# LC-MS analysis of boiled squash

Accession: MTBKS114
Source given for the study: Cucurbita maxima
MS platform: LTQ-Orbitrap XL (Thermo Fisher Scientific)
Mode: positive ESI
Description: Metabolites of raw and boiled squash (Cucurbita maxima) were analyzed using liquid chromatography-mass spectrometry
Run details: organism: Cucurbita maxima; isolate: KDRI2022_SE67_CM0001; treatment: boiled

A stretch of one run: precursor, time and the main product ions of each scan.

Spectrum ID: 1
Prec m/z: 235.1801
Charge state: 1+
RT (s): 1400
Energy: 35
       mz        RA
   86.036       100
   87.061         6

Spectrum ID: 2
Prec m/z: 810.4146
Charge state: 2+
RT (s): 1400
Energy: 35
       mz        RA
  737.008       100
  736.322        98
  679.800        51
  680.523        47
 1164.484        35
  722.655        24
 1165.484        20
  788.493        19
  787.824        16
 1065.406        16
 1221.530        14
  665.793        13
  666.503        13
 1222.529        10

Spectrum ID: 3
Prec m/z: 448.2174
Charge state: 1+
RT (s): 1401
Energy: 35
       mz        RA
  430.130       100
  194.981        90
  236.187        54
  375.218        33
  172.088        20
  430.936        17
  256.267        13
  301.193        10
  303.263        10
  170.986         9
  269.284         9
  304.126         9
  416.460         9
  390.197         9

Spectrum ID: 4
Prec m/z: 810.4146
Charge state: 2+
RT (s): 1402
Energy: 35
       mz        RA
  736.345       100
  737.033        87
  679.768        52
  680.520        48
 1164.485        31
  788.033        27
 1165.496        18
  665.842        15
  722.444        14
  666.573        14
 1065.357        14
 1221.514        13
  723.147        12
  793.114        11

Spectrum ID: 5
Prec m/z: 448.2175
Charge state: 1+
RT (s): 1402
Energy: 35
       mz        RA
  195.155       100
  420.167        59
  430.217        45
  385.919        45
  430.908        39
  236.168        37
  269.140        32
  142.832        32
  417.196        28
  385.277        23
  233.188        20
  316.185        19
  431.711        18
  249.785        17

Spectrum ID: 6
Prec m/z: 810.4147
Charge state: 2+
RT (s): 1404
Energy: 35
       mz        RA
  736.375       100
  680.009        84
  737.031        73
 1164.441        30
  788.101        27
  722.597        22
 1165.531        17
 1065.403        14
  666.526        13
 1221.506        13
  680.933        12
  665.786        11
 1222.537        10
  793.165        10

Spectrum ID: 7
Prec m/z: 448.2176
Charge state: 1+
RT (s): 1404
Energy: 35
       mz        RA
  195.029       100
  430.117        70
  268.756        39
  407.173        27
  163.025        25
  236.257        22
  388.286        18
  233.018        17
  287.192        17
  420.419        16
  341.191        15
  416.136        15
  271.098        14
  383.366        14

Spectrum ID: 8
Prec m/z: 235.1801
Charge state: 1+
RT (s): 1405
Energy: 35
       mz        RA
   86.044       100
   87.125         6

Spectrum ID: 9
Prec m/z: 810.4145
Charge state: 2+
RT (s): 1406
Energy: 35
       mz        RA
  736.273       100
  737.124        91
  679.981        87
 1164.511        34
  666.207        25
  788.020        25
  722.574        21
 1165.461        18
  680.923        16
 1065.406        14
  793.608        12
 1221.456        11
 1222.491         9
  994.426         9

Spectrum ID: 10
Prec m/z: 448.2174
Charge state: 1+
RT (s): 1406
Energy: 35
       mz        RA
  195.144       100
  430.341        59
  431.086        55
  367.310        48
  240.996        41
  236.235        27
  371.381        25
  324.098        24
  299.915        22
  389.242        19
  328.111        19
  287.316        18
  403.093        18
  332.381        17

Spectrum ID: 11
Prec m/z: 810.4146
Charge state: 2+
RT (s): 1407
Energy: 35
       mz        RA
  736.282       100
  736.999        89
  680.011        87
 1164.517        30
 1165.510        18
  788.536        18
  723.027        16
  787.796        15
 1065.396        15
  666.566        15
 1221.566        14
  680.968        14
  665.790        12
  722.288        11

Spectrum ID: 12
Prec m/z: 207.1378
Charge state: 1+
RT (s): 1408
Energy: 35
       mz        RA
  189.084       100
  149.051        40
  161.158        28
  165.075        22
  147.077        14
  151.038        10
  137.026         9
  179.129         8
  171.095         6
  133.081         5
  123.125         5
  119.036         5
  121.096         3

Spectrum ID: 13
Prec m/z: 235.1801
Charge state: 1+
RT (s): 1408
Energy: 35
       mz        RA
   86.033       100
   87.055         5

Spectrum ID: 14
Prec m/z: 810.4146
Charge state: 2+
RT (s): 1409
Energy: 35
       mz        RA
  736.353       100
  737.031        86
  679.755        51
  680.542        46
 1164.486        35
  788.025        27
 1165.506        22
  665.858        17
  722.435        14
 1221.452        14
 1065.354        14
  723.039        13
  666.561        12
 1222.514        10

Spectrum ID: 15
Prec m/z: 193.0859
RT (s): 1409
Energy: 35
       mz        RA
  161.055       100

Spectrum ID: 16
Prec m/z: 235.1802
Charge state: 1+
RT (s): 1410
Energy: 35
       mz        RA
   86.025       100
   87.073         6

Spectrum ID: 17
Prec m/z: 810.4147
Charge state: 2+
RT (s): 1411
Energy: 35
       mz        RA
  736.808       100
  679.885        32
  680.546        24
 1164.426        17
  666.100        13
  788.082        13
 1165.564        11
  736.087         9
  723.001         8
 1221.501         8
 1065.415         7
  727.745         7
  722.348         6
 1222.457         6

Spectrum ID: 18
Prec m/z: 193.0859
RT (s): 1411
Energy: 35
       mz        RA
  160.981       100

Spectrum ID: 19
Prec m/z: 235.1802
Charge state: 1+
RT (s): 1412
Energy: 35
       mz        RA
   86.055       100
   87.052         5

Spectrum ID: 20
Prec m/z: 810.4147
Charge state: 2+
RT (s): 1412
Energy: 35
       mz        RA
  736.363       100
  680.222        86
  737.076        76
 1164.489        30
  788.068        27
  666.085        23
 1165.551        18
  723.023        14
 1065.422        14
 1221.555        13
  722.333        10
 1222.610        10
  679.556         8
  727.667         8

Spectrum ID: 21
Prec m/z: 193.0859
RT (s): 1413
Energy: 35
       mz        RA
  161.017       100

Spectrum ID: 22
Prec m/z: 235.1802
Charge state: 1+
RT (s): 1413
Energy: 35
       mz        RA
   86.018       100
   87.041         6

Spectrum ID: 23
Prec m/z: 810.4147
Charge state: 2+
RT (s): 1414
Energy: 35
       mz        RA
  736.329       100
  680.009        86
  737.031        75
 1164.458        33
 1165.537        16
  723.022        14
  787.794        14
 1065.376        13
  665.808        13
 1221.487        12
  666.539        12
  722.372        11
  793.587        10
  788.604        10

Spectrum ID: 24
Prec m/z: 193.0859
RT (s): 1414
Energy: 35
       mz        RA
  161.044       100
  151.955         3

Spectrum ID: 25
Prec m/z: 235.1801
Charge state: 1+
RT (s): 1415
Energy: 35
       mz        RA
   86.062       100
   87.121         5

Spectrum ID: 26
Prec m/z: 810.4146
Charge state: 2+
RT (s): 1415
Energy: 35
       mz        RA
  736.554       100
  679.854        32
  680.633        25
 1164.452        19
  737.483        14
  722.593        14
  666.048        11
 1165.534        10
  788.532         9
  787.767         9
 1221.577         9
 1065.325         8
  793.209         8
  727.701         5

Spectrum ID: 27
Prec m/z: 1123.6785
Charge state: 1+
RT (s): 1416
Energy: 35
       mz        RA
 1065.589       100
 1105.600        24
  994.502         7
 1037.511         4
 1095.613         4

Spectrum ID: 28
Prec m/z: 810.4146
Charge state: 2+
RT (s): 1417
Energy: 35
       mz        RA
  736.367       100
  680.063        75
  737.041        74
 1164.460        31
  722.647        21
 1165.489        17
  788.573        16
  787.770        15
 1221.620        15
  680.989        15
  665.877        13
 1065.426        12
  666.568        12
  793.597        11

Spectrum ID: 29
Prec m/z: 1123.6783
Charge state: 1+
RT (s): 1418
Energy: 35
       mz        RA
 1065.554       100
 1105.549        23
  994.495         7
 1037.572         4
 1095.507         4

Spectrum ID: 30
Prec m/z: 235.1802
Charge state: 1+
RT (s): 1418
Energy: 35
       mz        RA
   86.063       100
   87.022         5

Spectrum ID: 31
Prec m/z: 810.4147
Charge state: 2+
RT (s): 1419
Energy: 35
       mz        RA
  736.969       100
  736.354        95
  679.774        49
  680.524        43
 1164.456        30
  666.157        27
 1165.542        20
  788.538        18
  787.779        15
 1065.369        14
  723.088        14
 1221.572        14
  722.393        13
 1066.475        10

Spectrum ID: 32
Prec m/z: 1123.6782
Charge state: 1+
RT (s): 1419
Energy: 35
       mz        RA
 1065.566       100
 1105.625        22
  994.559         7
 1037.579         4
 1095.586         3

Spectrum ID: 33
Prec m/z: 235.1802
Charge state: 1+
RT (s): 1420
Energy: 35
       mz        RA
   86.024       100
   87.075         5

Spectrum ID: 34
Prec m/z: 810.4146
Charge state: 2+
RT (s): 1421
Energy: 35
       mz        RA
  736.374       100
  737.081        72
  679.812        49
  680.453        42
 1164.424        31
  666.076        21
 1165.413        20
  788.178        20
  723.017        14
 1065.406        13
  722.274        13
  793.034        12
 1221.432        11
 1222.534         8

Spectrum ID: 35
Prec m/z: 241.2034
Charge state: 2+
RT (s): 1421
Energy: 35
       mz        RA
  342.289       100
  123.099        17
  343.347         4
   81.087         3
  464.500         3
  140.190         3

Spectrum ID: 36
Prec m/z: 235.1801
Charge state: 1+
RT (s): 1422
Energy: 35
       mz        RA
   86.054       100
   87.118         5

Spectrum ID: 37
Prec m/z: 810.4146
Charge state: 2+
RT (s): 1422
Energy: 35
       mz        RA
  736.246       100
  737.032        87
  679.989        81
 1164.419        30
  788.053        26
 1165.517        17
  665.859        15
 1065.368        15
  666.607        15
 1221.534        14
  680.965        14
  722.359        13
  723.035        11
  793.459        10

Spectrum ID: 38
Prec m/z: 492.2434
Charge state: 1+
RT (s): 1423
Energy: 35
       mz        RA
  209.133       100
  167.027        11
  474.343         5

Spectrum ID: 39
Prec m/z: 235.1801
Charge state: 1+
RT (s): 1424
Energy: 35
       mz        RA
   86.023       100
   87.057         5

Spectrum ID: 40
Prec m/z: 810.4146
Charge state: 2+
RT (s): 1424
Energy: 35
       mz        RA
  736.272       100
  680.038        92
  736.994        90
 1164.455        30
  788.018        28
 1165.506        18
  666.526        14
  722.390        14
  680.941        13
 1065.374        13
 1221.454        13
  723.057        12
  665.795        12
  793.640        12

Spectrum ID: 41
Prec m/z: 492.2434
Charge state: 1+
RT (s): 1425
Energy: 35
       mz        RA
  209.090       100
  167.143         8
  151.072         4

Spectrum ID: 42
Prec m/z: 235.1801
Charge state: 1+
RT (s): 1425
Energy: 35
       mz        RA
   86.042       100
   87.098         5

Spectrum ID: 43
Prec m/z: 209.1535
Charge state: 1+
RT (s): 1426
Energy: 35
       mz        RA
  167.066       100
  151.065        85
  168.093        11
   83.088         9
  109.058         8
  152.137         7
  173.115         4
  149.121         4
  123.063         4
  133.129         3
  107.141         3

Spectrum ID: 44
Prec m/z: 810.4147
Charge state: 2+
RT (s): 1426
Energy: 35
       mz        RA
  736.419       100
  679.791        38
 1164.418        23
  722.566        17
  665.995        14
  787.828        14
  680.414        13
 1221.498        11
 1165.516         9
 1065.370         9
  801.655         8
  793.210         7
  994.332         6
  727.614         5

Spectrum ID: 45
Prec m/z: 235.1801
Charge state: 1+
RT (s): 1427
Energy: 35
       mz        RA
   86.021       100
   87.134         6

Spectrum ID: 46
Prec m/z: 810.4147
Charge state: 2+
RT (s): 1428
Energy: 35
       mz        RA
  736.437       100
  679.950        52
 1164.443        24
  722.501        14
  787.774        14
  666.039        13
 1221.537        11
 1065.392        10
 1165.592         6
  801.659         6
  994.381         5
  793.461         5
  788.446         5
  727.631         4

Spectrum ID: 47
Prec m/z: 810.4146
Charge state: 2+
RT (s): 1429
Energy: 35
       mz        RA
  737.008       100
  736.288       100
  680.014        90
 1164.431        35
  788.070        28
  722.625        25
  666.058        23
 1165.457        19
  680.989        16
 1221.478        15
 1065.515        14
  793.568        13
 1222.457         8
  994.290         7

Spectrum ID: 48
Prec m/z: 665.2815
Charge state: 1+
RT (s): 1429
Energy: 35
       mz        RA
  647.001       100
  615.080        25
  633.117        11

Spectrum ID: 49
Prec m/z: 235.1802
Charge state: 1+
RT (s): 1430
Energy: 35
       mz        RA
   86.057       100
   87.113         5

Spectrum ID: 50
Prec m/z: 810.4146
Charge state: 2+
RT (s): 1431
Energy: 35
       mz        RA
  736.563       100
  679.835        35
  680.531        26
 1164.475        22
  788.029        17
  722.637        16
  666.037        15
  737.636        12
 1165.541        11
 1065.364         8
 1221.439         8
  793.614         7
  727.668         7
 1222.400         6

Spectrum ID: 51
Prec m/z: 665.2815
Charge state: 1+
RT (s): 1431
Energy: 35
       mz        RA
  646.968       100
  615.126        26
  633.093        10

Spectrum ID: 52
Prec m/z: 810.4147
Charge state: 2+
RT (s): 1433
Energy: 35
       mz        RA
  736.559       100
  680.036        50
 1164.420        18
  737.424        13
  666.006        12
 1165.457        11
  787.870        10
  788.595        10
  723.041        10
 1221.444         9
 1065.459         8
  793.572         7
  680.983         7
 1222.530         6

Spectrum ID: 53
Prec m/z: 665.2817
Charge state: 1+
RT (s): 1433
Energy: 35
       mz        RA
  647.019       100
  615.102        25
  632.953        14

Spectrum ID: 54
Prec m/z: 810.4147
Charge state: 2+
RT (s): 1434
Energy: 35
       mz        RA
  736.387       100
  737.131        70
  680.470        41
  679.793        39
 1164.473        27
  788.027        22
  722.586        20
 1165.543        16
  666.519        12
 1221.647        12
  665.810        11
 1065.415        11
 1222.561         8
  793.214         7

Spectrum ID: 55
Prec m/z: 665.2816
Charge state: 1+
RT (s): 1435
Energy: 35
       mz        RA
  647.041       100
  615.162        25
  633.045        12

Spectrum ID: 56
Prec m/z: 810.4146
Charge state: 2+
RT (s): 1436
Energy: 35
       mz        RA
  736.513       100
  680.016        52
 1164.559        20
  788.141        17
  722.638        14
  737.460        13
 1221.522        10
 1165.531        10
  666.495        10
  680.930         9
 1065.475         9
  665.706         8
  793.298         7
  728.022         6

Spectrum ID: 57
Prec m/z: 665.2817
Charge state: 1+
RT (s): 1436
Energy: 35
       mz        RA
  646.986       100
  615.051        31
  633.131        13
  632.516         4

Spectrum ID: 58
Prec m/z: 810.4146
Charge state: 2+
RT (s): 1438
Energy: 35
       mz        RA
  736.576       100
  680.054        49
 1164.449        20
  722.640        16
  737.374        14
 1165.562        12
  665.999        11
  788.773        10
 1221.510         9
 1065.473         9
  787.820         9
  793.251         7
  680.876         6
 1066.403         5

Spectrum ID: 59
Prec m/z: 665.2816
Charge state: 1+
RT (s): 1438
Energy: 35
       mz        RA
  647.038       100
  615.185        28
  633.048        15

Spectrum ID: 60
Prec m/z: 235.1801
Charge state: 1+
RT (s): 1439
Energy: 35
       mz        RA
   86.012       100
   87.098         6

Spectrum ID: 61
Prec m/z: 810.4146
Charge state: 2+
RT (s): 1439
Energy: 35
       mz        RA
  736.590       100
  679.785        34
  680.526        30
 1164.423        19
  737.462        18
  666.071        15
  722.530        14
 1165.479        12
  787.782        12
 1065.451         8
  788.570         8
  727.958         8
 1221.447         8
  793.573         7

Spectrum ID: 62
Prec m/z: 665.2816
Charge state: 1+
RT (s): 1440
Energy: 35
       mz        RA
  647.054       100
  615.098        30
  633.176        17
  646.420         9

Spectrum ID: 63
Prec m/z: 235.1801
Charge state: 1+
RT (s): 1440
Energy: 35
       mz        RA
   86.071       100
   87.052         5

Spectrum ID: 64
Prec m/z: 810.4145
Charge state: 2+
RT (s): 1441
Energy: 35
       mz        RA
  736.339       100
  737.030        69
  679.791        52
  680.524        43
 1164.465        32
 1165.483        18
  665.867        18
  787.826        17
  788.581        15
 1221.454        14
  723.029        14
 1065.448        14
  793.644        12
  722.350        11

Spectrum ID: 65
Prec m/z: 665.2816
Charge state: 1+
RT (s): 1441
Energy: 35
       mz        RA
  647.058       100
  615.093        28
  633.079        15

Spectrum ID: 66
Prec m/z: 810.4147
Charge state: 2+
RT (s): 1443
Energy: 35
       mz        RA
  736.979       100
  736.324        95
  680.483        55
  679.771        48
 1164.456        31
  722.641        29
  788.001        27
 1165.511        20
 1221.505        17
  666.481        15
  665.826        14
  793.115        14
 1065.364        13
 1222.501        10

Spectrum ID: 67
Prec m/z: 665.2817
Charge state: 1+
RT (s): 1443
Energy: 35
       mz        RA
  647.025       100
  615.141        27
  633.093        14

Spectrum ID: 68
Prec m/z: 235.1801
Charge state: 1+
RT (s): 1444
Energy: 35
       mz        RA
   86.063       100
   87.033         5

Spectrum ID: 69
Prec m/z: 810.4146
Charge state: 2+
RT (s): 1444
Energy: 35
       mz        RA
  736.515       100
  680.036        54
 1164.481        21
  788.066        18
  737.425        18
 1165.460        11
  665.866        10
 1065.460         8
  793.472         8
  666.587         8
  680.984         8
 1221.446         7
  723.013         7
  722.304         7

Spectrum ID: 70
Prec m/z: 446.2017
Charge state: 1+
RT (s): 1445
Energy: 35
       mz        RA
  410.921       100
  306.978        47
  288.904        23
  410.220        12
  163.056        12
  306.339        11
  428.863         5
  288.293         4
  144.814         3
  270.991         3

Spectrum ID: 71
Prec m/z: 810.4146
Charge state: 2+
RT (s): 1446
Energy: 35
       mz        RA
  736.551       100
  680.537        30
  679.787        27
 1164.416        18
  722.560        15
  737.521        14
  666.086        12
  788.527        11
 1165.517        11
 1065.401         8
  787.750         8
 1221.577         8
  793.096         5
  727.737         5

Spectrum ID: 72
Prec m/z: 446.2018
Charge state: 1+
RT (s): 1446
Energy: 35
       mz        RA
  410.983       100
  307.013        61
  289.015        29
  410.349        22
  162.950        13
  306.075         6
  288.191         3
  144.993         3
  271.063         3
  428.879         3

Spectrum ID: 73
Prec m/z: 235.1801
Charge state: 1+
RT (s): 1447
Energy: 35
       mz        RA
   86.027       100
   87.075         6

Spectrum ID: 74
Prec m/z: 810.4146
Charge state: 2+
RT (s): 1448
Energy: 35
       mz        RA
  736.353       100
  680.043        80
  737.064        76
 1164.456        31
  666.091        22
  722.652        21
 1165.504        18
  787.861        16
  793.492        14
  788.597        12
  680.947        12
 1065.413        10
 1221.619        10
 1222.519         8

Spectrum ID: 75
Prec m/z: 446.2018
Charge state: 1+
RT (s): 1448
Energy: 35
       mz        RA
  410.941       100
  307.067        53
  288.828        29
  410.281        19
  162.984        16
  306.300        13
  428.763         4
  144.941         4

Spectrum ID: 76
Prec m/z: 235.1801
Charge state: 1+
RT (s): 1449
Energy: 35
       mz        RA
   86.041       100
   87.139         4

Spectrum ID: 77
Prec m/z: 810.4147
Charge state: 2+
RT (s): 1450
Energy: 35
       mz        RA
  736.369       100
  737.033        81
  679.761        45
  680.500        44
 1164.458        28
  722.590        22
 1165.492        17
  788.550        16
  787.783        15
 1065.367        14
 1221.679        12
  793.127        12
  665.888        10
  666.498         9

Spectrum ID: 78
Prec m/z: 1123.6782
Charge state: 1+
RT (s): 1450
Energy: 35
       mz        RA
 1065.548       100
 1105.592        25
  994.582         8
 1037.599         5
 1095.632         3

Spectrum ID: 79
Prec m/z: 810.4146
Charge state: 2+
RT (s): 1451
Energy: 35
       mz        RA
  736.293       100
  680.039        95
  737.034        95
 1164.453        33
  788.034        27
  722.571        20
 1165.519        20
 1221.573        16
  665.798        15
  666.511        15
 1065.389        14
  681.056        11
  793.117        11
 1066.392         9

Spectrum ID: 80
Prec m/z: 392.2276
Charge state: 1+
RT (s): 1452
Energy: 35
       mz        RA
  195.080       100
  374.941        23
  135.076        13
  149.021         7
  374.176         6
  177.079         5

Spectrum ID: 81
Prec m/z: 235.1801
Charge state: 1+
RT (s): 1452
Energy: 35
       mz        RA
   86.032       100
   87.098         5

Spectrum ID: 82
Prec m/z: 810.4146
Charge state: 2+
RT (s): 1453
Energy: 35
       mz        RA
  736.716       100
  680.011        54
 1164.544        19
  788.033        15
 1165.472        13
  722.573        12
  736.104        11
  665.852        10
 1065.401         9
  680.937         9
 1221.508         8
  666.691         7
  727.713         5
  789.027         5

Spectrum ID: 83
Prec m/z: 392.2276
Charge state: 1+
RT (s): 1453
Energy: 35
       mz        RA
  195.073       100
  374.829        23
  135.138        13
  356.310         6
  374.048         5
  149.100         5
  177.052         4
  212.989         3

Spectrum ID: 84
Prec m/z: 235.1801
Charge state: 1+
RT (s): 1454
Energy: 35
       mz        RA
   86.062       100
   87.024         5

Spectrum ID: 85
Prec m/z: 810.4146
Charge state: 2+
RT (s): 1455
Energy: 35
       mz        RA
  736.509       100
  680.011        51
 1164.462        18
  737.463        18
  788.037        15
  722.590        12
 1165.519        11
  681.065        10
  665.882        10
 1065.449         8
 1221.536         7
  793.099         7
  727.771         6
  666.610         6

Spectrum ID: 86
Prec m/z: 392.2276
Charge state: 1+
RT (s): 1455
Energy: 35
       mz        RA
  195.024       100
  374.790        29
  135.128        12
  149.080         6
  177.035         4

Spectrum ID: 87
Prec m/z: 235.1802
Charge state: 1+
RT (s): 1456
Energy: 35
       mz        RA
   86.040       100
   87.134         5

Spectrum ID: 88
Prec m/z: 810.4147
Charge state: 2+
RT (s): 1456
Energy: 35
       mz        RA
  736.552       100
  680.078        53
 1164.457        18
  788.092        16
 1165.525        12
 1221.537         9
  737.487         8
  666.503         8
  723.122         8
  665.777         8
  793.546         8
  722.403         7
 1065.438         7
  681.050         6

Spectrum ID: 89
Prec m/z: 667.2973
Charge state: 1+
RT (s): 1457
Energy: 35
       mz        RA
  635.152       100
  510.145        46
  452.250        20
  617.203        13
  478.219        12
  496.041         6
  401.139         3
  599.176         3

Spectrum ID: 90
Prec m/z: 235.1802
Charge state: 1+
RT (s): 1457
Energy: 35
       mz        RA
   86.044       100
   87.108         6

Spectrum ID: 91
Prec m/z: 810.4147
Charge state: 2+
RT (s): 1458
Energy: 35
       mz        RA
  736.541       100
  680.002        52
 1164.469        18
  737.510        17
  666.025        15
 1165.483        12
  680.925        11
  788.582        11
  787.847        10
 1065.488        10
  722.343         9
  723.160         8
 1221.486         7
  793.503         6
